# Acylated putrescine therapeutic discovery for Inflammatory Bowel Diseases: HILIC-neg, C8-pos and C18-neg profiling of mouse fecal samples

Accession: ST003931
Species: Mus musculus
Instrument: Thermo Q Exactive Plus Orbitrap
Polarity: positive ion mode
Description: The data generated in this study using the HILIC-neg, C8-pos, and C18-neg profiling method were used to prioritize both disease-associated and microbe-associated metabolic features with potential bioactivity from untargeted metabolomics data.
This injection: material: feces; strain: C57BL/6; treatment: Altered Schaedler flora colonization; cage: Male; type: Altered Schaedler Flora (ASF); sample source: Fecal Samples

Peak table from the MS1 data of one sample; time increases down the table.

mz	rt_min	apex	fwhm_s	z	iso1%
256.227	4.07	9.2e5	3	1	17
647.510	4.07	7.3e5	3	1	49
242.284	4.07	5.4e5	7	1	18
406.293	4.07	3.6e5	10	-	-
408.309	4.07	9.5e5	8	-	-
438.319	4.07	7.6e5	7	-	-
386.327	4.07	6.0e5	8	1	25
398.327	4.07	5.2e5	7	-	-
415.321	4.08	3.9e5	5	-	-
315.195	4.08	3.5e5	5	-	-
329.324	4.08	1.0e6	7	1	11
352.321	4.08	7.3e5	9	1	26
702.408	4.08	3.7e5	4	1	47
294.241	4.08	3.1e5	4	1	19
507.378	4.08	3.0e5	3	-	-
450.358	4.09	8.2e5	4	1	26
548.326	4.09	4.8e5	3	1	32
332.279	4.09	3.8e5	5	1	20
251.201	4.09	2.7e5	15	-	-
293.211	4.09	9.6e5	6	1	20
376.306	4.09	6.8e5	3	1	23
420.332	4.09	6.0e5	3	1	25
464.359	4.09	4.0e5	3	1	23
275.201	4.09	3.7e5	5	-	-
424.342	4.09	3.6e5	3	-	-
409.312	4.09	2.5e5	7	-	-
373.767	4.10	7.7e5	4	2	40
350.306	4.10	3.1e5	9	-	-
338.267	4.10	2.7e5	6	1	22
393.261	4.11	1.3e6	6	1	22
426.306	4.11	8.1e5	4	2	46
382.280	4.11	7.0e5	4	2	43
321.150	4.11	4.6e5	5	1	16
369.262	4.11	4.0e5	5	1	19
536.372	4.11	3.4e5	3	-	-
343.132	4.11	3.4e5	5	1	21
660.340	4.11	3.1e5	3	1	35
404.337	4.11	2.7e5	6	-	-
790.553	4.11	2.6e5	4	1	53
244.227	4.11	2.2e5	5	-	-
448.319	4.11	7.9e5	3	2	50
404.293	4.11	4.7e5	4	2	58
395.780	4.11	2.5e5	3	-	-
310.201	4.12	1.2e6	5	1	21
470.333	4.12	8.4e5	3	2	50
247.169	4.12	2.7e5	4	-	-
353.269	4.12	8.1e5	10	-	-
492.346	4.12	7.0e5	4	2	55
514.359	4.12	5.9e5	3	2	56
284.295	4.13	8.4e5	8	-	-
302.269	4.13	4.5e5	12	1	18
269.248	4.13	3.9e5	6	1	19
298.347	4.13	3.5e5	6	1	28
271.190	4.13	3.2e5	10	-	-
324.251	4.13	7.0e5	4	1	18
414.322	4.13	4.0e5	5	-	-
495.309	4.13	3.0e5	9	-	-
387.130	4.13	2.2e5	4	-	-
298.274	4.14	8.3e5	8	-	-
273.185	4.14	5.7e5	5	1	23
222.183	4.14	3.4e5	4	-	-
280.264	4.14	3.5e5	6	1	28
384.311	4.14	2.6e5	15	-	-
285.242	4.16	1.1e6	6	1	19
423.358	4.16	2.7e5	3	-	-
368.316	4.16	9.5e5	9	1	27
247.227	4.16	4.8e5	9	-	-
271.227	4.16	3.8e5	11	1	16
440.304	4.17	2.4e5	5	2	48
390.298	4.17	8.3e5	8	-	-
320.256	4.19	8.4e5	7	1	18
307.188	4.19	2.5e5	9	-	-
490.390	4.19	2.3e5	4	1	35
267.196	4.20	3.9e5	8	-	-
805.572	4.20	4.6e5	5	-	-
564.394	4.20	3.6e5	3	-	-
467.385	4.21	3.2e5	5	-	-
499.376	4.21	2.3e5	3	1	30
455.328	4.22	9.0e5	4	2	57
459.357	4.22	3.4e5	5	-	-
499.354	4.22	8.7e5	4	2	60
521.367	4.22	8.6e5	4	2	55
402.788	4.22	8.0e5	6	2	46
543.380	4.22	5.8e5	4	2	64
477.341	4.22	1.0e6	4	2	55
804.568	4.22	1.0e6	5	-	-
411.803	4.22	8.1e5	5	2	27
433.314	4.22	8.0e5	4	2	39
565.394	4.22	4.1e5	4	-	-
946.529	4.23	8.5e5	4	1	61
241.216	4.23	3.4e5	9	-	-
422.327	4.24	8.3e5	5	1	28
313.178	4.24	2.4e5	3	-	-
275.222	4.24	1.2e6	3	1	20
510.287	4.24	4.4e5	3	1	25
308.280	4.24	3.0e5	8	-	-
326.269	4.24	2.6e5	5	1	28
273.206	4.25	7.0e5	6	1	17
291.253	4.25	4.5e5	10	1	16
457.305	4.25	2.3e5	5	-	-
253.216	4.25	6.0e5	12	1	17
355.340	4.26	5.7e5	9	-	-
329.211	4.26	3.7e5	5	-	-
235.206	4.26	2.7e5	9	-	-
371.327	4.27	1.3e6	6	1	26
393.308	4.27	4.4e5	6	1	24
367.246	4.27	3.6e5	4	-	-
469.325	4.27	2.8e5	4	2	46
369.125	4.27	2.5e5	5	-	-
335.165	4.28	9.3e5	6	1	23
357.147	4.28	6.7e5	6	1	17
255.279	4.28	2.8e5	7	1	25
504.320	4.29	2.4e5	4	1	29
342.337	4.29	9.4e5	7	1	23
366.300	4.29	7.1e5	9	-	-
388.282	4.30	3.2e5	8	1	33
468.389	4.30	3.1e5	8	1	26
459.356	4.30	6.2e5	3	1	30
309.204	4.30	4.1e5	5	-	-
310.310	4.30	3.3e5	9	-	-
318.264	4.30	2.7e5	5	-	-
451.390	4.30	2.4e5	5	1	31
437.374	4.31	1.3e6	3	1	28
287.222	4.31	1.0e6	5	1	19
346.271	4.31	7.6e5	3	1	23
467.385	4.31	4.3e5	4	-	-
373.295	4.33	7.8e5	6	1	23
403.233	4.33	5.0e5	5	1	19
404.338	4.33	3.9e5	6	1	20
483.309	4.33	3.4e5	6	1	40
441.324	4.33	2.7e5	6	-	-
425.215	4.33	2.5e5	6	-	-
602.900	4.33	2.3e5	4	2	76
390.321	4.34	1.0e6	6	1	21
572.401	4.34	6.4e5	4	2	63
284.331	4.34	1.4e6	3	1	21
237.221	4.34	1.0e6	5	1	19
550.388	4.34	8.9e5	4	2	61
506.863	4.34	6.0e5	5	2	39
374.344	4.34	4.6e5	3	1	24
594.414	4.34	4.1e5	4	2	59
532.385	4.34	2.4e5	6	-	-
528.375	4.34	1.1e6	5	2	52
484.348	4.34	9.8e5	5	2	53
462.335	4.34	7.4e5	5	2	54
374.363	4.34	5.0e5	3	1	22
431.809	4.34	4.1e5	6	2	69
386.327	4.34	3.4e5	7	1	28
863.614	4.34	2.6e5	5	1	29
305.252	4.34	2.5e5	5	-	-
419.243	4.35	4.4e5	4	1	30
551.391	4.35	2.4e5	3	2	40
312.290	4.35	2.2e5	6	-	-
506.362	4.36	1.0e6	5	1	23
437.349	4.36	8.8e5	3	1	30
862.610	4.36	4.2e5	6	-	-
468.309	4.37	3.3e5	3	1	26
394.329	4.38	1.3e6	7	1	28
501.355	4.38	7.7e5	6	-	-
324.289	4.39	1.3e6	8	1	23
497.324	4.39	4.2e5	4	-	-
368.259	4.39	4.2e5	19	-	-
502.359	4.39	2.4e5	6	1	32
299.222	4.39	4.1e5	10	-	-
417.296	4.40	2.3e5	4	-	-
363.337	4.40	4.7e5	4	1	27
529.458	4.40	4.0e5	4	-	-
514.374	4.41	3.1e5	7	-	-
328.267	4.41	6.0e5	19	-	-
535.355	4.42	1.3e6	5	1	32
498.346	4.42	2.6e5	5	-	-
338.246	4.42	8.4e5	5	1	23
451.390	4.42	4.0e5	3	1	30
297.083	4.43	3.8e5	6	-	-
285.242	4.43	5.9e5	10	1	21
328.321	4.43	3.1e5	7	1	22
389.112	4.43	2.9e5	6	1	32
478.293	4.44	2.3e5	3	1	31
518.324	4.45	9.3e5	4	1	30
453.298	4.45	6.4e5	4	1	28
308.295	4.45	2.3e5	8	-	-
392.314	4.46	9.5e5	17	1	23
370.332	4.46	7.1e5	13	-	-
357.300	4.46	4.1e5	4	1	21
261.243	4.46	3.5e5	6	-	-
346.332	4.46	6.5e5	6	1	23
311.258	4.46	2.7e5	5	1	22
328.284	4.47	3.0e5	6	1	22
404.337	4.47	2.8e5	6	-	-
513.371	4.47	1.1e6	9	-	-
623.434	4.47	4.8e5	4	1	22
402.358	4.47	4.5e5	4	1	29
448.364	4.47	2.8e5	3	1	25
631.921	4.47	2.8e5	5	-	-
245.226	4.47	2.6e5	6	1	19
583.255	4.47	2.4e5	3	-	-
535.382	4.48	1.1e6	5	2	59
601.422	4.48	6.8e5	5	2	68
469.343	4.48	1.3e6	6	2	56
557.396	4.48	9.8e5	5	2	71
579.409	4.48	8.6e5	5	2	74
529.458	4.48	3.8e5	4	1	39
448.342	4.48	2.4e5	5	1	27
263.237	4.49	1.2e6	6	1	19
344.352	4.49	1.1e6	10	1	25
316.285	4.49	7.6e5	6	1	21
513.871	4.49	6.7e5	5	-	-
349.181	4.49	6.3e5	7	-	-
345.229	4.49	4.7e5	6	1	11
766.531	4.49	3.3e5	5	1	48
623.936	4.49	2.8e5	4	-	-
491.858	4.49	4.5e5	5	-	-
272.258	4.50	8.2e5	7	1	19
294.240	4.50	3.7e5	6	-	-
434.363	4.50	3.3e5	3	1	31
678.479	4.51	1.3e6	4	1	39
491.356	4.51	8.0e5	6	1	17
722.505	4.51	6.4e5	5	1	44
250.178	4.51	2.2e5	6	-	-
429.298	4.51	3.0e5	6	1	30
653.934	4.51	2.9e5	5	2	71
306.277	4.51	7.7e5	3	1	22
410.324	4.51	6.0e5	3	-	-
331.224	4.52	7.4e5	6	1	23
229.236	4.52	2.6e5	6	-	-
441.321	4.52	7.1e5	7	1	24
419.277	4.52	3.7e5	7	1	33
422.348	4.52	3.0e5	7	-	-
485.346	4.52	2.4e5	7	-	-
507.330	4.52	2.3e5	7	1	27
340.284	4.52	2.2e5	6	-	-
227.128	4.53	5.3e5	6	-	-
494.324	4.53	4.1e5	6	-	-
466.374	4.53	2.8e5	8	-	-
271.154	4.53	2.6e5	6	-	-
371.163	4.54	4.5e5	7	-	-
252.045	4.54	2.9e5	13	-	-
463.303	4.54	2.7e5	6	-	-
431.313	4.55	4.6e5	6	-	-
409.271	4.55	3.2e5	5	1	29
237.164	4.55	4.7e5	5	-	-
348.287	4.55	3.5e5	8	-	-
594.431	4.55	2.2e5	5	-	-
358.331	4.55	2.3e5	5	1	27
616.444	4.55	2.2e5	5	-	-
368.316	4.57	6.8e5	8	1	24
326.305	4.57	3.1e5	8	-	-
527.367	4.57	2.8e5	6	2	59
390.298	4.57	5.7e5	8	1	26
360.362	4.57	2.6e5	3	1	24
701.372	4.58	2.6e5	4	1	36
336.287	4.59	1.2e6	5	1	22
314.305	4.59	9.4e5	6	1	23
385.271	4.59	2.7e5	4	-	-
330.300	4.59	1.2e6	5	1	20
363.289	4.59	3.1e5	8	-	-
661.444	4.60	2.3e5	5	-	-
449.154	4.60	7.0e5	14	-	-
309.240	4.60	3.3e5	7	1	21
497.360	4.61	9.5e5	3	-	-
660.942	4.61	3.1e5	5	1	38
482.324	4.62	6.2e5	4	1	29
630.944	4.63	4.1e5	6	1	15
440.278	4.63	2.5e5	7	1	26
608.931	4.63	5.7e5	5	-	-
652.455	4.63	3.8e5	5	1	29
422.324	4.63	2.9e5	9	1	28
251.047	4.63	1.4e6	6	1	10
382.331	4.63	2.2e5	9	-	-
498.364	4.64	1.1e6	7	-	-
564.403	4.64	1.1e6	5	2	62
555.293	4.64	9.2e5	4	1	26
608.429	4.64	8.8e5	5	-	-
630.442	4.64	6.4e5	6	-	-
346.332	4.64	6.0e5	4	-	-
439.366	4.64	3.0e5	3	-	-
652.957	4.64	2.8e5	4	-	-
542.390	4.65	9.7e5	6	2	69
586.416	4.65	9.8e5	5	2	66
520.376	4.66	7.4e5	7	2	62
573.304	4.66	5.4e5	3	1	28
498.866	4.66	5.3e5	7	2	37
269.247	4.66	5.2e5	10	-	-
398.363	4.66	4.2e5	4	1	27
609.433	4.66	3.1e5	4	-	-
543.394	4.66	2.7e5	3	-	-
565.406	4.66	2.6e5	5	-	-
379.284	4.66	4.2e5	3	1	22
409.343	4.66	2.9e5	3	1	29
295.227	4.67	3.1e5	6	1	22
261.221	4.67	1.2e6	4	-	-
427.321	4.67	1.1e6	5	1	27
391.225	4.67	6.1e5	5	1	24
462.358	4.67	5.8e5	6	1	32
401.247	4.67	3.0e5	5	-	-
288.922	4.67	2.7e5	44	-	-
476.373	4.67	2.5e5	3	-	-
443.316	4.67	2.4e5	3	1	45
385.314	4.67	2.3e5	8	-	-
396.291	4.68	4.8e5	4	-	-
682.955	4.68	3.8e5	6	2	82
243.232	4.68	2.7e5	4	-	-
335.258	4.69	1.2e6	3	1	26
351.231	4.69	8.0e5	6	1	23
393.222	4.69	4.1e5	4	1	25
680.527	4.69	2.8e5	2	1	35
457.240	4.69	2.7e5	3	-	-
360.291	4.69	1.2e6	4	1	27
635.467	4.69	1.1e6	3	1	47
229.216	4.69	8.2e5	3	-	-
630.512	4.69	7.6e5	2	1	38
387.205	4.69	5.6e5	4	1	21
671.538	4.69	4.9e5	3	1	47
685.482	4.69	4.7e5	3	1	45
422.311	4.69	3.9e5	7	-	-
455.193	4.69	3.8e5	4	1	27
345.280	4.69	3.8e5	4	-	-
329.249	4.69	3.3e5	3	-	-
653.478	4.69	3.0e5	3	1	50
343.265	4.69	2.9e5	3	-	-
452.284	4.69	2.8e5	3	-	-
401.221	4.69	2.6e5	5	-	-
243.210	4.69	2.4e5	3	-	-
644.526	4.69	2.4e5	2	1	32
262.224	4.69	2.3e5	4	-	-
634.473	4.69	2.2e5	2	-	-
359.295	4.70	3.5e5	3	-	-
365.247	4.70	2.8e5	5	1	34
263.237	4.70	2.3e5	6	-	-
629.515	4.70	2.3e5	2	-	-
384.311	4.71	9.6e5	9	-	-
328.321	4.71	4.5e5	4	-	-
384.260	4.71	3.9e5	6	-	-
409.331	4.71	2.6e5	2	-	-
265.253	4.71	1.0e6	4	1	21
318.300	4.71	6.3e5	3	1	21
379.238	4.71	4.7e5	5	1	37
407.337	4.71	4.0e5	7	-	-
247.242	4.71	2.4e5	4	-	-
667.478	4.71	2.5e5	5	2	75
470.396	4.71	2.4e5	7	-	-
323.256	4.72	1.1e6	4	1	19
427.267	4.72	6.8e5	9	1	21
350.304	4.72	2.8e5	3	-	-
292.284	4.72	2.4e5	6	-	-
478.293	4.72	1.2e6	4	1	31
275.258	4.72	8.9e5	6	1	20
363.310	4.72	7.7e5	7	-	-
666.451	4.72	2.9e5	6	1	44
645.466	4.72	2.7e5	6	-	-
332.316	4.72	2.6e5	5	-	-
578.400	4.73	2.6e5	5	1	27
473.367	4.73	2.4e5	9	-	-
556.388	4.73	3.2e5	5	1	28
500.359	4.73	3.1e5	6	-	-
623.453	4.75	2.8e5	6	2	76
529.316	4.76	6.3e5	4	-	-
584.395	4.76	2.8e5	4	-	-
456.332	4.76	3.8e5	7	-	-
467.279	4.76	2.9e5	6	1	35
436.364	4.76	2.5e5	8	-	-
523.246	4.76	1.0e6	3	1	28
569.340	4.76	4.8e5	4	1	39
527.317	4.76	4.8e5	3	-	-
558.380	4.76	4.1e5	3	1	41
556.442	4.77	1.3e6	7	1	35
428.337	4.77	8.4e5	8	1	32
319.284	4.77	7.4e5	7	-	-
505.326	4.77	5.0e5	3	-	-
511.286	4.77	4.7e5	4	1	34
351.180	4.77	3.4e5	3	-	-
644.494	4.77	3.1e5	5	1	37
479.314	4.77	2.6e5	7	-	-
412.305	4.77	2.2e5	6	-	-
425.367	4.77	1.0e6	7	1	13
472.364	4.77	7.7e5	7	-	-
600.468	4.77	6.3e5	7	1	38
329.269	4.77	3.2e5	7	1	19
311.258	4.77	2.4e5	8	-	-
336.311	4.78	8.3e5	6	-	-
689.963	4.78	4.6e5	4	2	51
351.251	4.79	4.9e5	6	-	-
363.197	4.79	3.9e5	6	-	-
681.476	4.79	2.9e5	6	2	82
252.046	4.79	2.9e5	12	-	-
385.178	4.80	3.0e5	6	-	-
659.463	4.80	5.8e5	6	2	72
365.305	4.80	6.2e5	4	1	22
637.450	4.81	8.5e5	5	2	64
593.926	4.81	7.0e5	6	2	41
399.358	4.81	6.0e5	7	1	23
527.385	4.81	5.9e5	8	1	23
312.362	4.81	5.5e5	3	1	27
501.355	4.81	4.6e5	10	-	-
421.340	4.81	2.7e5	6	1	35
387.287	4.81	2.5e5	4	1	26
615.437	4.81	1.0e6	5	2	66
593.424	4.82	1.1e6	6	1	27
571.411	4.82	9.3e5	6	2	63
481.329	4.82	4.8e5	3	1	32
